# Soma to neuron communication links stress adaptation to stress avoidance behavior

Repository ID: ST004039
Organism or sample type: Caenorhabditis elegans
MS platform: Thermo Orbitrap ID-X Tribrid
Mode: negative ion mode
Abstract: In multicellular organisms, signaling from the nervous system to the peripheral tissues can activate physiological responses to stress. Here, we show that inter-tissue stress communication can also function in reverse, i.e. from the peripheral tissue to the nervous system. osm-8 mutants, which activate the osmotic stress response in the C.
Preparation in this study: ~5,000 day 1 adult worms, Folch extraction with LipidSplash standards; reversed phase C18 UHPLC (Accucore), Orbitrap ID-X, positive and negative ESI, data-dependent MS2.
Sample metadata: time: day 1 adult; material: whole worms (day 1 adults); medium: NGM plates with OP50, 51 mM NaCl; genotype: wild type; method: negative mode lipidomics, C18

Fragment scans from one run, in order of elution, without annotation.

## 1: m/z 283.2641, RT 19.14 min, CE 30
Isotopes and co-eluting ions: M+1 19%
big peaks [over 20%] at m/z 283.264.
small peaks [up to 5%] at m/z 201.025.

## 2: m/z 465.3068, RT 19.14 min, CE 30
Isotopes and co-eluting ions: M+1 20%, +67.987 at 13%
big peaks [over 20%] at m/z 59.014; 405.284.
mid-size peaks [5 to 20%] at m/z 61.988; 99.068.

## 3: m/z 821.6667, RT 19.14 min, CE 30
big peaks [over 20%] at m/z 141.017.
mid-size peaks [5 to 20%] at m/z 142.021.
small peaks [up to 5%] at m/z 172.990; 272.170; 516.549.

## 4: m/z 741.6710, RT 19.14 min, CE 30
big peaks [over 20%] at m/z 681.656.
mid-size peaks [5 to 20%] at m/z 253.216; 396.392; 438.430; 439.435; 451.436; 680.648; 682.661.
small peaks [up to 5%] at m/z 450.430; 645.635.

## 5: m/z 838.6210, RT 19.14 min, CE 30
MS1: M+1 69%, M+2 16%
big peaks [over 20%] at m/z 100.933; 158.975.
small peaks [up to 5%] at m/z 97.066; 159.066.

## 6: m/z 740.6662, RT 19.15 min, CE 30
big peaks [over 20%] at m/z 102.057; 110.048; 249.304; 439.437; 682.657; 683.667.

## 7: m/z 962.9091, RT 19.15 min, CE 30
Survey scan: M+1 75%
big peaks [over 20%] at m/z 678.641.
mid-size peaks [5 to 20%] at m/z 283.264; 436.415; 679.642.
small peaks [up to 5%] at m/z 226.949; 254.249; 303.989; 409.724; 857.149.

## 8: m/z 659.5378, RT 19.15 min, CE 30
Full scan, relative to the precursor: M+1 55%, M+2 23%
big peaks [over 20%] at m/z 107.976; 146.995; 208.261; 224.931; 254.310; 374.091.

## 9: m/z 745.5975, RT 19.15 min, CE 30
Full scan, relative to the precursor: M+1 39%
big peaks [over 20%] at m/z 121.030.
mid-size peaks [5 to 20%] at m/z 91.580; 112.390; 156.660; 170.297; 175.527; 373.290; 419.305.

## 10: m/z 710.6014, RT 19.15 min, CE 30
big peaks [over 20%] at m/z 281.249; 351.363; 397.369; 407.409; 440.410; 452.411; 650.636.
mid-size peaks [5 to 20%] at m/z 269.249; 408.413; 649.634.

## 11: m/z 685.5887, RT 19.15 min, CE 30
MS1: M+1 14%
big peaks [over 20%] at m/z 86.756; 459.870.

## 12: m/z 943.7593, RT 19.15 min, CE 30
big peaks [over 20%] at m/z 122.953; 145.781; 433.803; 791.388.

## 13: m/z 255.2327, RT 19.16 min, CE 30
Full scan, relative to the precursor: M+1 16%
big peaks [over 20%] at m/z 255.232.
small peaks [up to 5%] at m/z 149.096.

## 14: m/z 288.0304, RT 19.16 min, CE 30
big peaks [over 20%] at m/z 59.014.
mid-size peaks [5 to 20%] at m/z 203.973; 227.973.
small peaks [up to 5%] at m/z 185.963; 228.980.

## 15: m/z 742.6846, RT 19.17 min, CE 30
big peaks [over 20%] at m/z 682.660.
mid-size peaks [5 to 20%] at m/z 254.221; 281.249; 438.432; 439.434; 440.437; 451.437; 452.438; 681.657; 683.663.

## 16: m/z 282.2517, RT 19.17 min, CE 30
big peaks [over 20%] at m/z 282.252.
mid-size peaks [5 to 20%] at m/z 59.014; 161.090; 187.986; 201.026.

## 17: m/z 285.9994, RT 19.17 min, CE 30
big peaks [over 20%] at m/z 59.014.
mid-size peaks [5 to 20%] at m/z 144.910; 240.045.

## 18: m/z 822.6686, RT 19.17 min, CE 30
big peaks [over 20%] at m/z 141.017.
mid-size peaks [5 to 20%] at m/z 91.945; 128.035; 142.022; 143.035; 212.068; 300.341; 347.168; 347.227; 394.799.

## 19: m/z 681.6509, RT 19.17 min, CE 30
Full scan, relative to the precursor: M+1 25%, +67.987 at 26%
big peaks [over 20%] at m/z 681.654.
mid-size peaks [5 to 20%] at m/z 253.218; 395.391; 396.393; 437.422; 438.431; 439.435; 450.433; 451.436; 645.638.

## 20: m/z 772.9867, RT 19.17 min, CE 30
big peaks [over 20%] at m/z 303.232; 305.248; 712.673.
mid-size peaks [5 to 20%] at m/z 121.030; 152.996; 304.238; 398.372; 711.671; 713.679.
small peaks [up to 5%] at m/z 454.418.

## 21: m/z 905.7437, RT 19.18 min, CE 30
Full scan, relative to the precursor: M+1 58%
big peaks [over 20%] at m/z 206.131; 255.233; 313.753; 633.927.

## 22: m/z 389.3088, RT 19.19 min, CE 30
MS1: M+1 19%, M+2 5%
big peaks [over 20%] at m/z 59.014.

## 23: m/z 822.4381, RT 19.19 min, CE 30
big peaks [over 20%] at m/z 141.017.
mid-size peaks [5 to 20%] at m/z 264.126; 335.197; 444.332; 626.176; 648.109; 746.125.

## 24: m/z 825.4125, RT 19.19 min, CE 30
big peaks [over 20%] at m/z 112.986; 145.051.
mid-size peaks [5 to 20%] at m/z 127.041; 533.373; 581.278.

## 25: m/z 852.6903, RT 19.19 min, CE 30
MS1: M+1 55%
big peaks [over 20%] at m/z 141.017; 710.665.
mid-size peaks [5 to 20%] at m/z 173.046.
small peaks [up to 5%] at m/z 96.879; 124.146; 246.863; 410.295; 618.424; 683.347.

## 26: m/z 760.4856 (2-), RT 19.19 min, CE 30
big peaks [over 20%] at m/z 279.233; 303.233; 305.248.
mid-size peaks [5 to 20%] at m/z 152.995; 277.220; 280.238; 281.248; 304.238; 306.254; 439.223.

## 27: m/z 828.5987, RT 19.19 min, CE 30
big peaks [over 20%] at m/z 148.953; 267.233; 295.265; 381.375.
mid-size peaks [5 to 20%] at m/z 253.217; 262.849; 281.250; 471.246; 635.778; 713.338.

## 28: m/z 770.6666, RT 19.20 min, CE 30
big peaks [over 20%] at m/z 710.666.
mid-size peaks [5 to 20%] at m/z 397.369; 440.411; 452.411; 711.670.
small peaks [up to 5%] at m/z 121.029; 281.249; 351.363; 396.384.

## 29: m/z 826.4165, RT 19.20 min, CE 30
big peaks [over 20%] at m/z 93.618; 112.986; 145.051; 180.435; 247.813; 284.492.

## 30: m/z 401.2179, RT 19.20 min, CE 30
big peaks [over 20%] at m/z 58.647; 59.014; 76.387; 85.049; 87.009; 155.521; 171.727.

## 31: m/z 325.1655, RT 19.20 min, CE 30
big peaks [over 20%] at m/z 157.086.

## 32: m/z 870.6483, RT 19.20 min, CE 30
big peaks [over 20%] at m/z 100.933; 158.975.
small peaks [up to 5%] at m/z 108.120; 112.944; 555.159.

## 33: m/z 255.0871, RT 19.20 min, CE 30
big peaks [over 20%] at m/z 173.045.

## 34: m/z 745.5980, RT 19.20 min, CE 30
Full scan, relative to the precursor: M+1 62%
big peaks [over 20%] at m/z 710.666; 711.673.
mid-size peaks [5 to 20%] at m/z 78.964; 117.900; 119.048; 232.748; 397.369; 452.416; 616.546.

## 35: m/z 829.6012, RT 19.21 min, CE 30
big peaks [over 20%] at m/z 165.018; 267.235; 268.237; 281.249.

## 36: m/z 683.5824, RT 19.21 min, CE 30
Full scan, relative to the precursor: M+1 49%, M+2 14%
big peaks [over 20%] at m/z 89.806; 139.728; 623.572.

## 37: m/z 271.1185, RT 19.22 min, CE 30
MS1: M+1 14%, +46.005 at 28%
big peaks [over 20%] at m/z 87.009; 183.103; 211.919; 271.120.

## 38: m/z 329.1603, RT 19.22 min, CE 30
big peaks [over 20%] at m/z 59.014; 87.009; 91.019; 329.163.

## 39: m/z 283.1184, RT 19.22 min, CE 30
big peaks [over 20%] at m/z 201.025.

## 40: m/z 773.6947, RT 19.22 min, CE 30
big peaks [over 20%] at m/z 152.996; 303.233; 305.248.
mid-size peaks [5 to 20%] at m/z 304.236; 306.254; 439.227; 441.240; 713.676.
small peaks [up to 5%] at m/z 259.244; 303.189.

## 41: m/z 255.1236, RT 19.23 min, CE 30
big peaks [over 20%] at m/z 57.035; 255.122.

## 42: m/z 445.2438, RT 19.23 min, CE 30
big peaks [over 20%] at m/z 59.014; 77.844; 77.938; 99.716; 116.406; 140.576; 239.267.

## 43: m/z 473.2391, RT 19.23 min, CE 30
big peaks [over 20%] at m/z 59.014; 61.989.

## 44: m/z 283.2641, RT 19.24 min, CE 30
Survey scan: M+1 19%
big peaks [over 20%] at m/z 283.264.
small peaks [up to 5%] at m/z 283.156; 283.197; 283.329; 283.346.

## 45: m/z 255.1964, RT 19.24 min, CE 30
big peaks [over 20%] at m/z 255.198.
mid-size peaks [5 to 20%] at m/z 173.083.

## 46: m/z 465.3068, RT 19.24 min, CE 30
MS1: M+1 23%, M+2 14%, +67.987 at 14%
big peaks [over 20%] at m/z 59.014; 405.286.
mid-size peaks [5 to 20%] at m/z 61.988; 186.191.

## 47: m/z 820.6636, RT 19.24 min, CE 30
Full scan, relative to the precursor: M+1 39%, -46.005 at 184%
big peaks [over 20%] at m/z 107.140; 107.913; 141.017; 469.959; 571.148.

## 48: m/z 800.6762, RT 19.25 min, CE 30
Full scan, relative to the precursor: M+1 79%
big peaks [over 20%] at m/z 96.911; 121.030; 429.714; 678.638.

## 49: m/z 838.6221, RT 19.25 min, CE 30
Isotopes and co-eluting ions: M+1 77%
big peaks [over 20%] at m/z 100.934; 213.826; 252.875; 388.796; 451.031; 574.643.

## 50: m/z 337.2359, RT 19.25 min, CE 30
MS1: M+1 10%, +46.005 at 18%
big peaks [over 20%] at m/z 61.988; 229.985; 255.203; 255.232; 332.052.
mid-size peaks [5 to 20%] at m/z 79.032.

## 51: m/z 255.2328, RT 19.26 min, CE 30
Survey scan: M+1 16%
big peaks [over 20%] at m/z 255.233.
small peaks [up to 5%] at m/z 173.046.

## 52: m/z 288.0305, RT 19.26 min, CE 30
big peaks [over 20%] at m/z 59.014.
mid-size peaks [5 to 20%] at m/z 203.973; 227.973.
small peaks [up to 5%] at m/z 185.963; 228.981.

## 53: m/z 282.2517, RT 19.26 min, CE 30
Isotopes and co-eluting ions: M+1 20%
big peaks [over 20%] at m/z 282.252.
mid-size peaks [5 to 20%] at m/z 59.014; 76.771; 248.956.

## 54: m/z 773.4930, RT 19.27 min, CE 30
big peaks [over 20%] at m/z 152.996; 303.233; 305.249.
mid-size peaks [5 to 20%] at m/z 304.236; 306.252; 439.224; 441.240.

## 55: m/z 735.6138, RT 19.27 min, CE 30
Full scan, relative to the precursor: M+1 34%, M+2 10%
big peaks [over 20%] at m/z 130.175; 139.926; 338.043; 359.224; 386.839.

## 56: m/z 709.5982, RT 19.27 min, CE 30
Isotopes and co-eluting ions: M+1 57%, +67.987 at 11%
big peaks [over 20%] at m/z 397.371; 406.406; 649.641; 650.647.
mid-size peaks [5 to 20%] at m/z 363.359; 452.417; 602.626; 618.623.

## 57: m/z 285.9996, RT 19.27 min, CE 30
big peaks [over 20%] at m/z 59.014.
mid-size peaks [5 to 20%] at m/z 121.030; 133.949.

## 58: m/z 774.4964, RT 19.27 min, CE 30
big peaks [over 20%] at m/z 152.996; 303.233; 304.236; 305.248; 306.253.
mid-size peaks [5 to 20%] at m/z 307.257; 439.227; 441.241.
small peaks [up to 5%] at m/z 440.230; 442.246.

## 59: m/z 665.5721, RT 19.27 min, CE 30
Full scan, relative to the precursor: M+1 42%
big peaks [over 20%] at m/z 109.938; 125.010; 238.965.

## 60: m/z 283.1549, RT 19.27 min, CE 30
big peaks [over 20%] at m/z 283.264.
small peaks [up to 5%] at m/z 283.198.

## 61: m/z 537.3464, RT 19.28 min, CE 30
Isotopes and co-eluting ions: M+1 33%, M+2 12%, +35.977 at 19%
big peaks [over 20%] at m/z 59.014; 100.066; 208.939; 376.684; 382.976; 477.327.

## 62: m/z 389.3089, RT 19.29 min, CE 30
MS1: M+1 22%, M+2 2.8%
big peaks [over 20%] at m/z 59.014.

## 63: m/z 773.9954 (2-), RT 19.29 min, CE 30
big peaks [over 20%] at m/z 303.233; 305.248; 306.252.
mid-size peaks [5 to 20%] at m/z 152.996; 304.237; 439.225; 441.241.

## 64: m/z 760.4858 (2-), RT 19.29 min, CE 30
big peaks [over 20%] at m/z 152.996; 279.232; 303.233; 305.249.
mid-size peaks [5 to 20%] at m/z 277.219; 281.251; 304.235; 439.228; 441.241; 773.255.

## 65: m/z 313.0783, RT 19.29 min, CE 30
big peaks [over 20%] at m/z 91.022.
mid-size peaks [5 to 20%] at m/z 59.014; 74.991.
small peaks [up to 5%] at m/z 281.190.

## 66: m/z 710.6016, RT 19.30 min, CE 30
big peaks [over 20%] at m/z 406.405; 650.646.
mid-size peaks [5 to 20%] at m/z 602.625; 618.619; 651.648.
small peaks [up to 5%] at m/z 363.362; 381.374; 422.400.

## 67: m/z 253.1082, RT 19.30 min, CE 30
big peaks [over 20%] at m/z 105.002; 150.025; 209.155; 240.040.

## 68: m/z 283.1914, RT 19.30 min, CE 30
big peaks [over 20%] at m/z 201.026.

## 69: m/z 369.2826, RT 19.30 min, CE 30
big peaks [over 20%] at m/z 59.014; 189.066; 369.284.
mid-size peaks [5 to 20%] at m/z 50.992; 68.020; 99.009.

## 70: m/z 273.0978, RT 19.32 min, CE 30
big peaks [over 20%] at m/z 57.035; 59.014; 66.888; 87.009; 131.063; 213.077; 273.101.

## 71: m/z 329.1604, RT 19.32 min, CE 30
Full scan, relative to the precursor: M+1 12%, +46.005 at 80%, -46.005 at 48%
big peaks [over 20%] at m/z 59.014; 87.009; 230.850; 329.163.

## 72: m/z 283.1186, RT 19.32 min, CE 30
big peaks [over 20%] at m/z 201.025.

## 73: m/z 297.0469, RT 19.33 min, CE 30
big peaks [over 20%] at m/z 77.987; 135.049; 297.047.

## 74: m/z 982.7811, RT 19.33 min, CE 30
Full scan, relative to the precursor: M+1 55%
big peaks [over 20%] at m/z 267.233; 269.250; 281.249; 283.265; 982.783.
mid-size peaks [5 to 20%] at m/z 254.118; 255.235; 345.266; 418.126.

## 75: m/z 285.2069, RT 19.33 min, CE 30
big peaks [over 20%] at m/z 59.014; 87.009; 121.030; 203.034; 285.209.

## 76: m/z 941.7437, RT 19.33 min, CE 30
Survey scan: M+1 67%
big peaks [over 20%] at m/z 99.077; 351.759; 471.808; 548.835; 572.469; 715.180.

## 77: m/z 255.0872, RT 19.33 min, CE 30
big peaks [over 20%] at m/z 173.046.

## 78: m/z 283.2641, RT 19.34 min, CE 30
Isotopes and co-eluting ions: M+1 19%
big peaks [over 20%] at m/z 283.264.
small peaks [up to 5%] at m/z 283.197; 283.329; 283.346.

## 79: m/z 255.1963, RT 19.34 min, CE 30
big peaks [over 20%] at m/z 255.198.
mid-size peaks [5 to 20%] at m/z 173.044.

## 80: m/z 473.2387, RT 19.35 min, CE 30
big peaks [over 20%] at m/z 59.014; 372.054; 470.724.

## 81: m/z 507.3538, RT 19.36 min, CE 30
big peaks [over 20%] at m/z 59.014; 61.081; 61.988; 90.112; 368.713; 415.309.

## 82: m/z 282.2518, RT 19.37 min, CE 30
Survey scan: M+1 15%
big peaks [over 20%] at m/z 282.252.
mid-size peaks [5 to 20%] at m/z 136.167; 167.131; 184.934; 201.025.

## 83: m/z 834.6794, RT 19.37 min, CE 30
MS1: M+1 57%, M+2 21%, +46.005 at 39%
big peaks [over 20%] at m/z 141.017.
small peaks [up to 5%] at m/z 99.600; 252.443; 303.024; 628.413.

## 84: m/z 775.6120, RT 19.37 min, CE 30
big peaks [over 20%] at m/z 303.234; 305.250; 306.252; 715.594; 716.598.
mid-size peaks [5 to 20%] at m/z 102.018; 357.188; 488.538; 495.118; 715.747.

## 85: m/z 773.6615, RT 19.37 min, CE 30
big peaks [over 20%] at m/z 152.996; 303.233; 305.248.
mid-size peaks [5 to 20%] at m/z 304.236; 306.250; 439.229; 441.242.

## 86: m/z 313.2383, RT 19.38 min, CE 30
big peaks [over 20%] at m/z 59.014; 90.972; 91.022; 154.942; 157.927; 313.240.

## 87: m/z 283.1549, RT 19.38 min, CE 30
big peaks [over 20%] at m/z 283.264.

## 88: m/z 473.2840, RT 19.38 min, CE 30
big peaks [over 20%] at m/z 59.014; 473.280.
mid-size peaks [5 to 20%] at m/z 99.045; 471.575.

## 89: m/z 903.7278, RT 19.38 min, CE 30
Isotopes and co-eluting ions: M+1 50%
big peaks [over 20%] at m/z 101.657; 124.750; 186.479; 208.176; 392.027; 829.701.

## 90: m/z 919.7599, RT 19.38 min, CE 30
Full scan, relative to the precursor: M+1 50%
big peaks [over 20%] at m/z 208.975; 255.233; 438.274.

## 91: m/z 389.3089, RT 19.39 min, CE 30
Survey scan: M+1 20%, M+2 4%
big peaks [over 20%] at m/z 59.014.

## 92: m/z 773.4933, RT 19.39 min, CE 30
big peaks [over 20%] at m/z 152.996; 303.233; 305.248.
mid-size peaks [5 to 20%] at m/z 304.236; 306.252; 439.227; 441.243.
small peaks [up to 5%] at m/z 305.203; 305.293.

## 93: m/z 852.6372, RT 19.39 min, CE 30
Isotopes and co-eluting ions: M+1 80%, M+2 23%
big peaks [over 20%] at m/z 100.934; 158.975.
mid-size peaks [5 to 20%] at m/z 93.809; 169.824.

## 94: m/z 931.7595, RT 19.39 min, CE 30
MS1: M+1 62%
big peaks [over 20%] at m/z 161.493; 334.467; 558.952; 681.867.

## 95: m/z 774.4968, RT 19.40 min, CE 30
big peaks [over 20%] at m/z 152.996; 303.233; 304.236; 305.249; 306.252.
mid-size peaks [5 to 20%] at m/z 439.223; 440.230.
small peaks [up to 5%] at m/z 305.294; 441.244; 715.588.

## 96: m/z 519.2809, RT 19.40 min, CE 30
big peaks [over 20%] at m/z 59.014; 186.220; 242.043; 401.982.

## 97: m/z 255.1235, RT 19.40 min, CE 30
big peaks [over 20%] at m/z 255.233.
mid-size peaks [5 to 20%] at m/z 255.198.
small peaks [up to 5%] at m/z 255.122; 255.259.

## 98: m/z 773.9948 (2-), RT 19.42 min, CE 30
big peaks [over 20%] at m/z 152.995; 303.233; 305.248; 306.252.
mid-size peaks [5 to 20%] at m/z 304.237; 439.225; 441.242.
small peaks [up to 5%] at m/z 303.275; 1242.696.

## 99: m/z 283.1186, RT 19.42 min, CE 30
big peaks [over 20%] at m/z 83.050.

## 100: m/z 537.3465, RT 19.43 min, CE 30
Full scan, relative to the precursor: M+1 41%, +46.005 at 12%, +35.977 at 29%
big peaks [over 20%] at m/z 59.014; 61.988; 156.842; 477.327; 479.149.

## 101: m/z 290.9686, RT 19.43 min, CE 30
big peaks [over 20%] at m/z 59.014; 61.988.
mid-size peaks [5 to 20%] at m/z 127.001; 248.905.

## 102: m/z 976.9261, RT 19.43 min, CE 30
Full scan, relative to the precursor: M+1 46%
big peaks [over 20%] at m/z 142.387; 209.669; 279.231; 692.660; 743.250.

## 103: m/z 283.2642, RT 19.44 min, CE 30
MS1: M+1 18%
big peaks [over 20%] at m/z 283.264.
small peaks [up to 5%] at m/z 283.197; 283.347.

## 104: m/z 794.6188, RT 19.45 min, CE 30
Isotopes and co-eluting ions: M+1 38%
big peaks [over 20%] at m/z 233.082; 234.086; 248.105; 249.109; 764.578; 779.599; 794.620.
mid-size peaks [5 to 20%] at m/z 218.059; 301.144; 780.604.

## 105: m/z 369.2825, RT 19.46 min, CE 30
big peaks [over 20%] at m/z 59.014; 369.285.
mid-size peaks [5 to 20%] at m/z 99.009; 263.730; 292.298.

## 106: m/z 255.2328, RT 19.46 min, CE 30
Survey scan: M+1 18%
big peaks [over 20%] at m/z 255.233.
small peaks [up to 5%] at m/z 87.009; 173.046.

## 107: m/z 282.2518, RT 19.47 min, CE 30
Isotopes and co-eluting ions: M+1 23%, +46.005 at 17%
big peaks [over 20%] at m/z 282.253.
mid-size peaks [5 to 20%] at m/z 61.947; 65.240; 177.603; 241.977.

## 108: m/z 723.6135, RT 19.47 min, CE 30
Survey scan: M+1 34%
big peaks [over 20%] at m/z 662.650; 663.649.
mid-size peaks [5 to 20%] at m/z 206.156; 224.213; 376.057; 420.421; 421.426; 454.927; 539.209; 618.698.

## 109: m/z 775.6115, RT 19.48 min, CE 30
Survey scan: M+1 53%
big peaks [over 20%] at m/z 715.594; 716.589.
mid-size peaks [5 to 20%] at m/z 90.934; 139.843; 139.885; 158.061; 303.233; 432.454.

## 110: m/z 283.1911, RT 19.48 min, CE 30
big peaks [over 20%] at m/z 201.026.

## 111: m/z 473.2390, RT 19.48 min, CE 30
big peaks [over 20%] at m/z 59.014; 396.941.

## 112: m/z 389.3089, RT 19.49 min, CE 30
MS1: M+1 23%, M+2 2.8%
big peaks [over 20%] at m/z 59.014.

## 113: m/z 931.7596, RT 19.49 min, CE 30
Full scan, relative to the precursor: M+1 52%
big peaks [over 20%] at m/z 133.710; 225.455; 233.671; 306.406; 367.446.

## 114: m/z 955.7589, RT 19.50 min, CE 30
big peaks [over 20%] at m/z 171.111; 187.845; 281.248; 282.251; 298.874; 704.223; 734.312; 848.868; 884.774.

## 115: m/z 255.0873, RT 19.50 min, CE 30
big peaks [over 20%] at m/z 173.046.

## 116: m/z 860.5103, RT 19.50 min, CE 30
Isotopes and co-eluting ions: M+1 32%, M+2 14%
big peaks [over 20%] at m/z 143.041; 176.937; 183.183.

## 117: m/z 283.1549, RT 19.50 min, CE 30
big peaks [over 20%] at m/z 201.025.

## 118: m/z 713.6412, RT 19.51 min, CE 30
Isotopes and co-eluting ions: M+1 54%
big peaks [over 20%] at m/z 129.957; 227.006; 389.306; 570.911; 653.655.
